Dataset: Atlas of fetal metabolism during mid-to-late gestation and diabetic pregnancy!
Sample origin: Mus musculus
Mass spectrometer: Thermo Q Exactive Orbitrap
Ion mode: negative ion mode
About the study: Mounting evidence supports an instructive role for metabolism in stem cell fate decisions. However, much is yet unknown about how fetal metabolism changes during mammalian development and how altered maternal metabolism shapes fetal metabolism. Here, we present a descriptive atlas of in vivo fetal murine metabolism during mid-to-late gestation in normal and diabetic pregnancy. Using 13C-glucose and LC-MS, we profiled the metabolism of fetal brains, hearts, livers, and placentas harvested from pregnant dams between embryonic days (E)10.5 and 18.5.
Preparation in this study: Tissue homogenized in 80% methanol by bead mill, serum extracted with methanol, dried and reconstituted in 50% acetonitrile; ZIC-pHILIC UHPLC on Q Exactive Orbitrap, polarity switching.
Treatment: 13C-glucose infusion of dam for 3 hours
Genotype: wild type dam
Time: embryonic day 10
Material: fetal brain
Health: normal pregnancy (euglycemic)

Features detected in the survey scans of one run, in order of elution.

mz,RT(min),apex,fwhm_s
72.9518,17.02,5.5e4,24
692.6644,17.02,5.4e4,42
572.7243,17.02,5.4e4,31
160.9251,17.02,5.2e4,38
456.7754,17.02,4.7e4,35
670.6824,17.02,4.7e4,38
160.8939,17.02,4.5e4,24
632.7262,17.02,4.4e4,31
116.9488,17.02,4.4e4,20
566.7160,17.02,4.2e4,20
610.7436,17.02,3.8e4,28
631.6945,17.02,3.6e4,20
387.8195,17.02,3.6e4,35
240.8565,17.02,3.3e4,14
256.8691,17.02,3.3e4,14
116.9654,17.02,3.2e4,24
119.0003,17.02,3.2e4,20
325.8459,17.02,3.2e4,14
176.9376,17.02,3.0e4,20
138.9286,17.02,2.9e4,14
398.7906,17.08,2.5e5,24
172.9247,17.08,2.2e5,24
420.7987,17.08,2.1e5,20
292.8269,17.08,1.6e5,17
254.8709,17.08,1.6e5,20
548.7445,17.08,1.5e5,41
480.7362,17.08,1.4e5,17
218.9130,17.08,1.1e5,20
141.9722,17.08,1.1e5,31
360.7964,17.08,1.1e5,20
97.9824,17.08,1.0e5,31
504.7545,17.08,9.9e4,27
182.9561,17.08,9.7e4,10
262.9030,17.08,9.7e4,20
177.9302,17.08,8.9e4,20
338.8142,17.08,8.9e4,17
458.7546,17.08,8.7e4,17
564.7184,17.08,8.6e4,20
466.7602,17.08,8.4e4,24
504.7807,17.08,8.1e4,24
300.8587,17.08,8.1e4,17
398.8164,17.08,7.7e4,17
285.8532,17.08,7.0e4,17
406.8224,17.08,6.6e4,20
436.7722,17.08,6.5e4,20
444.7784,17.08,6.4e4,17
414.7646,17.08,6.3e4,17
182.9383,17.08,6.2e4,20
482.7340,17.08,5.6e4,14
224.8825,17.08,5.5e4,20
520.7539,17.08,5.4e4,24
194.9068,17.08,5.1e4,24
374.7720,17.08,5.1e4,14
294.8248,17.08,5.0e4,14
708.6381,17.08,4.2e4,35
542.7361,17.08,4.0e4,17
792.6189,17.08,2.5e4,35
384.8411,17.08,2.4e4,14
116.9922,17.14,2.0e5,31
106.9923,17.14,9.0e4,27
138.9209,17.14,8.3e4,34
586.7002,17.14,7.5e4,42
72.9752,17.14,6.6e4,21
116.9407,17.14,6.3e4,24
160.9700,17.14,6.2e4,27
161.0026,17.14,6.1e4,38
72.9845,17.14,5.6e4,14
159.0051,17.14,5.3e4,27
194.9478,17.14,5.2e4,60
580.6922,17.14,4.8e4,24
648.7001,17.14,4.8e4,20
520.7282,17.14,4.2e4,46
449.7890,17.14,4.1e4,41
626.7178,17.14,3.4e4,24
936.5394,17.14,3.2e4,35
487.7755,17.14,3.1e4,28
150.9581,17.14,3.1e4,60
160.9274,17.14,2.8e4,46
116.9729,17.19,1.3e5,49
138.9346,17.19,6.7e4,27
138.9602,17.19,6.7e4,34
72.9617,17.19,5.5e4,31
125.0029,17.19,5.0e4,28
814.6025,17.19,4.8e4,35
182.9936,17.19,4.1e4,35
588.6988,17.19,2.6e4,42
952.5135,17.19,2.2e4,32
348.8741,17.19,2.1e4,24
672.6808,17.19,1.7e4,21
116.9903,17.25,7.2e4,35
479.7884,17.25,2.3e4,28
800.6258,17.25,2.0e4,21
776.6453,17.25,1.9e4,31
116.9454,17.31,8.9e4,56
182.9366,17.31,8.3e4,81
185.0268,17.31,2.8e4,71
399.8292,17.31,2.2e4,14
183.0290,17.37,8.6e4,100
182.9546,17.37,7.4e4,45
904.5935,17.37,4.1e4,21
184.8944,17.37,2.7e4,54
644.7423,17.37,2.7e4,18
363.8588,17.37,2.5e4,14
684.6772,17.37,2.3e4,18
668.7031,17.37,1.9e4,14
94.9689,17.37,1.7e4,36
116.9761,17.43,2.4e4,46
509.7565,17.43,2.3e4,35
94.9545,17.43,1.7e4,32
91.0297,17.43,1.4e4,319
832.5744,17.43,1.1e4,22
770.6374,17.49,1.5e4,14
183.0270,17.55,6.8e4,25
182.8955,17.55,6.3e4,50
686.6557,17.55,3.2e4,46
486.7852,17.55,1.3e4,36
786.6118,17.55,1.1e4,22
116.9666,17.55,1.1e4,22
602.6742,17.61,3.2e4,53
702.6304,17.61,2.0e4,22
724.6126,17.61,1.7e4,22
846.5501,17.61,1.4e4,22
458.7555,17.67,6.2e4,25
496.7103,17.67,5.4e4,25
642.6925,17.67,2.8e4,22
558.7099,17.67,2.5e4,22
416.7629,17.67,2.3e4,22
596.6662,17.67,2.3e4,18
380.8215,17.67,2.0e4,33
300.8589,17.67,2.0e4,22
117.9534,17.67,1.7e4,29
522.7254,17.67,1.7e4,18
582.6907,17.67,1.7e4,18
620.7105,17.67,1.6e4,15
536.7020,17.67,1.6e4,18
161.9434,17.67,1.6e4,29
453.7670,17.67,1.2e4,18
376.8101,17.67,1.1e4,18
506.7787,17.67,9.7e3,22
740.5853,17.67,9.7e3,15
336.8167,17.73,1.7e5,22
292.8271,17.73,8.7e4,22
436.7730,17.73,6.9e4,22
414.7648,17.73,6.2e4,25
374.7725,17.73,5.5e4,22
338.8145,17.73,4.8e4,22
520.7552,17.73,4.1e4,25
398.8165,17.73,3.3e4,22
422.7968,17.73,3.0e4,25
438.7707,17.73,3.0e4,18
460.7534,17.73,2.8e4,22
474.7289,17.73,2.6e4,18
536.7295,17.73,2.6e4,15
498.7083,17.73,2.4e4,18
294.8250,17.73,2.4e4,22
376.7704,17.73,2.0e4,18
618.6477,17.73,2.0e4,18
314.8503,17.73,1.7e4,22
430.7382,17.73,1.7e4,15
604.7377,17.73,1.5e4,18
658.6656,17.73,1.5e4,15
522.7522,17.73,1.4e4,22
502.7592,17.73,1.3e4,22
480.7803,17.73,1.2e4,36
400.8149,17.73,1.1e4,15
498.7354,17.73,1.1e4,18
125.9585,17.73,9.8e3,22
420.8138,17.73,9.7e3,22
232.9043,17.79,3.5e4,33
340.8293,17.79,2.0e4,22
482.7612,17.79,1.6e4,25
496.7554,17.79,1.5e4,22
392.7736,17.79,1.1e4,14
276.8955,17.79,1.1e4,22
376.7993,17.85,2.5e4,33
324.8553,17.85,2.0e4,33
166.0500,17.85,1.8e4,50
354.8301,17.85,1.6e4,14
294.8508,17.85,1.5e4,18
336.8078,17.85,1.3e4,22
272.8373,17.85,1.3e4,14
190.8907,17.85,1.2e4,29
454.7874,17.85,1.1e4,14
365.9658,17.85,9.7e3,15
254.8621,17.91,3.9e4,33
298.8760,17.91,3.5e4,36
278.8767,17.91,2.9e4,33
320.8334,17.91,2.8e4,29
256.8630,17.91,2.2e4,22
364.8475,17.91,2.0e4,47
442.7692,17.91,1.6e4,22
266.8920,17.91,1.4e4,18
338.8441,17.91,1.4e4,18
222.0199,17.91,1.3e4,43
280.8746,17.91,1.0e4,22
398.8357,17.91,9.8e3,25
172.9159,17.97,7.4e4,85
210.9252,17.97,4.5e4,36
360.8248,17.97,2.8e4,36
266.0101,17.97,2.8e4,82
222.9099,17.97,2.1e4,29
185.0285,17.97,2.0e4,18
426.7945,17.97,2.0e4,40
352.8404,17.97,1.4e4,36
408.8070,17.97,1.2e4,15
296.8557,17.97,1.1e4,33
192.9147,17.97,1.0e4,54
158.9361,17.97,1.0e4,40
332.8646,17.97,9.9e3,40
240.8892,18.03,2.3e4,36
250.9181,18.03,2.2e4,32
103.9975,18.03,1.7e4,329
292.8745,18.03,1.4e4,32
458.8014,18.03,1.4e4,29
196.9310,18.03,1.2e4,22
386.8252,18.03,9.8e3,18
238.8882,18.09,6.1e4,50
270.8925,18.09,4.8e4,40
344.8512,18.09,3.3e4,58
174.9170,18.09,2.4e4,47
330.8590,18.09,1.9e4,86
410.8215,18.09,1.7e4,32
178.9021,18.09,1.5e4,224
308.8815,18.09,1.4e4,32
280.8816,18.09,1.2e4,43
442.8289,18.09,1.2e4,90
310.8849,18.09,1.2e4,43
240.9211,18.09,1.1e4,58
492.7898,18.09,1.0e4,22
287.9920,18.09,1.0e4,61
312.8748,18.09,9.2e3,140
370.8519,18.15,2.3e4,65
304.8598,18.15,2.2e4,43
392.8338,18.15,2.1e4,65
322.8703,18.15,1.6e4,32
327.9843,18.15,1.4e4,50
316.8918,18.15,1.4e4,224
358.8463,18.15,1.2e4,50
430.8184,18.15,1.1e4,47
476.8169,18.15,9.9e3,54
450.8143,18.15,9.7e3,32
454.8353,18.15,9.4e3,115
393.9558,18.21,1.1e4,75
162.9590,18.27,4.5e4,157
184.9312,18.27,2.0e4,79
416.8415,18.27,1.5e4,50
94.9690,18.27,1.4e4,61
188.9382,18.33,2.1e5,217
228.9312,18.33,1.3e5,154
334.8948,18.33,2.4e4,115
342.8720,18.33,1.4e4,164
400.8659,18.33,1.0e4,90
536.7816,18.33,9.2e3,82
206.9488,18.39,8.1e4,241
294.9027,18.39,4.9e4,100
158.9427,18.39,3.1e4,269
182.9968,18.39,2.4e4,90
260.9230,18.39,1.6e4,248
300.9160,18.39,1.4e4,238
272.9214,18.39,1.3e4,68
166.9561,18.45,7.8e4,313
200.9563,18.45,6.6e4,283
182.9561,18.45,5.8e4,104
78.9576,18.45,1.8e4,336
146.9646,18.45,1.5e4,50
312.9012,18.51,2.0e4,168
171.9590,18.51,1.6e4,147
312.9131,18.51,1.6e4,39
264.9078,18.51,1.3e4,118
182.9376,18.57,7.0e4,43
234.9440,18.57,3.4e4,279
328.8778,18.57,2.8e4,175
184.9342,18.57,2.4e4,32
94.9679,18.57,1.5e4,111
182.9900,18.63,7.5e4,68
246.9292,18.63,5.9e4,289
184.9876,18.63,2.6e4,61
224.9146,18.63,2.4e4,136
520.8076,18.63,1.1e4,196
183.0281,18.75,7.3e4,61
266.9287,18.75,2.5e4,248
288.8861,18.75,1.7e4,286
206.9364,18.75,1.6e4,286
118.0076,18.75,1.2e4,374
154.9459,18.81,3.0e4,179
320.8899,18.86,1.9e4,238
118.9501,18.93,2.2e4,296
376.8596,18.98,3.2e4,299
258.8908,19.04,1.2e4,258
460.8420,19.04,9.9e3,196
178.9744,19.10,2.9e4,283
352.8938,19.10,1.5e4,265
297.1522,19.10,9.2e3,273
182.9305,19.16,5.4e4,64
184.9516,19.16,1.8e4,50
136.9607,19.16,1.5e4,272
182.9419,19.16,1.2e4,121
116.9271,19.23,2.0e5,172
182.8966,19.23,7.0e4,25
123.9451,19.23,2.9e4,14
262.9072,19.23,2.8e4,275
276.9007,19.23,2.6e4,286
143.9143,19.23,2.1e4,25
94.9550,19.23,1.3e4,47
272.8826,19.23,1.2e4,104
174.9660,19.28,1.1e4,154
492.8331,19.28,1.0e4,255
430.8716,19.34,9.5e3,206
254.9302,19.46,2.3e4,269
192.9184,19.46,1.7e4,265
355.8772,19.46,1.2e4,262
96.9587,19.59,1.4e4,319
330.9126,19.59,9.6e3,248
120.9709,19.70,1.9e5,495
134.9842,19.70,6.9e4,287
182.9560,19.70,5.6e4,25
182.9982,19.70,1.8e4,110
165.9421,19.82,1.6e4,282
370.8418,19.82,9.9e3,218
182.8993,19.88,5.3e4,72
306.8966,19.88,2.3e4,286
184.8955,19.88,1.8e4,104
300.9037,19.94,1.6e4,282
294.9108,20.00,4.1e4,286
354.8778,20.06,6.4e4,295
74.9924,20.06,6.2e4,151
372.8755,20.06,2.1e4,286
189.9574,20.06,1.3e4,283
184.9514,20.18,1.9e4,82
154.9584,20.24,7.2e4,283
255.9180,20.24,2.1e4,272
416.8324,20.24,9.6e3,50
194.9513,20.30,1.3e5,283
182.9354,20.30,7.4e4,71
184.9317,20.30,2.4e4,43
354.9029,20.30,1.4e4,281
296.8819,20.36,1.6e4,283
183.0295,20.48,7.1e4,14
185.0264,20.48,2.3e4,32
256.9152,20.48,1.5e4,276
254.9184,20.54,1.8e5,292
330.9210,20.54,2.0e4,291
182.9819,20.54,1.4e4,50
95.0028,20.54,1.4e4,126
154.9709,20.60,4.9e4,258
184.9523,20.60,1.9e4,82
370.8921,20.60,1.5e4,254
152.9257,20.60,1.2e4,194
333.8953,20.60,1.1e4,281
258.9472,20.60,1.1e4,265
276.9253,20.65,2.2e4,261
194.9634,20.77,1.9e4,272
182.8982,20.83,7.0e4,31
182.9376,20.83,5.2e4,38
184.8951,20.83,2.0e4,31
173.9689,20.83,1.6e4,261
156.9475,20.94,9.8e3,247
234.9254,20.94,9.4e3,254
123.9451,21.00,3.0e4,21
105.9345,21.00,2.4e4,24
315.8846,21.00,1.9e4,288
184.9516,21.12,1.9e4,119
152.9699,21.12,1.1e4,254
212.9619,21.12,9.6e3,201
182.8960,21.18,5.1e4,42
133.0169,21.24,1.7e4,318
447.9950,21.24,1.2e4,282
252.9433,21.30,3.0e4,279
232.9363,21.30,1.6e4,281
176.9408,21.35,2.8e4,282
316.8814,21.35,1.3e4,284
212.9494,21.41,3.0e4,240
183.0277,21.47,5.4e4,42
234.9319,21.47,2.1e4,306
492.8597,21.53,1.1e4,233
251.9465,21.59,3.2e4,285
272.9158,21.59,1.6e4,215
182.9561,21.64,6.4e4,42
193.1068,21.64,1.2e4,518
182.9356,21.70,7.0e4,45
198.9485,21.70,2.0e4,272
121.0393,21.70,1.6e4,388
174.9732,21.70,1.0e4,258
166.0296,21.70,9.3e3,42
183.0293,21.76,6.4e4,35
312.9090,21.82,1.7e4,251
76.9899,21.82,1.4e4,293
287.8793,21.82,9.2e3,154
174.9660,21.87,1.2e4,122
168.9599,21.99,5.0e4,265
208.9527,21.99,1.3e4,265
182.8953,22.05,4.4e4,35
348.8604,22.05,1.8e4,232
266.0375,22.05,1.0e4,253
288.0697,22.10,1.4e4,282
240.0216,22.10,1.1e4,221
150.9581,22.16,9.8e3,168
183.0267,22.22,4.3e4,18
232.9487,22.22,2.7e4,261
228.9268,22.22,1.6e4,132
